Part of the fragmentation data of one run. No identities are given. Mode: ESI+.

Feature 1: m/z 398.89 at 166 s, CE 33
strong (>30%): 200.05
medium (5-30%): 154.03

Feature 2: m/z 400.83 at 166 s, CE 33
strong (>30%): 200.05 201.15
medium (5-30%): 153.98 155.07 202.09
weak (<5%): 302.37

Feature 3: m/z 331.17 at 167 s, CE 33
strong (>30%): 169.00 185.06 202.93 211.06 298.93 316.89
medium (5-30%): 151.10 170.06 200.03 204.19 241.20 285.12 298.24 313.26
weak (<5%): 143.02 186.18 209.00 212.01 271.19 284.01 287.23 312.32

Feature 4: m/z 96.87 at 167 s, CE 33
strong (>30%): 95.90 96.90

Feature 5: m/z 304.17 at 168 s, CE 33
strong (>30%): 286.85
medium (5-30%): 198.99 286.11
weak (<5%): 225.02 285.26

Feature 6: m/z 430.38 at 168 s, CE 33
strong (>30%): 216.08
medium (5-30%): 159.04 217.19 267.19
weak (<5%): 242.10 268.19 298.21

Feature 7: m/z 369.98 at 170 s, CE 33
strong (>30%): 335.27
medium (5-30%): 353.00
weak (<5%): 177.08

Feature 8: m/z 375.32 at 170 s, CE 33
strong (>30%): 199.07
medium (5-30%): 200.05 241.15 357.21
weak (<5%): 163.05 217.02 291.26 307.00 329.26 358.18

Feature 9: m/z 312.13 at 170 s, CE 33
strong (>30%): 294.97
medium (5-30%): 163.09
weak (<5%): 293.57

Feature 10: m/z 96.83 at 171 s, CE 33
strong (>30%): 95.86 96.89

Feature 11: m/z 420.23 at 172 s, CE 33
strong (>30%): 258.98 295.03
medium (5-30%): 132.84 144.91 163.02 187.06 205.04 216.99 240.92 252.87 270.86 277.07
weak (<5%): 126.87 157.08 175.03 199.13 222.99 235.17 270.26 288.17 384.84 402.89

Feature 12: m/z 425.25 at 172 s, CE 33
strong (>30%): 293.07
medium (5-30%): 294.17
weak (<5%): 275.22 317.25 333.22 406.29 407.32

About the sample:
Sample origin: Nicotiana tabacum
Run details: strain: White Burley; method: LC-MS positive ion mode, Thermo LTQ; material: leaf
Data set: M-CMV infected Nicotiana tabacum
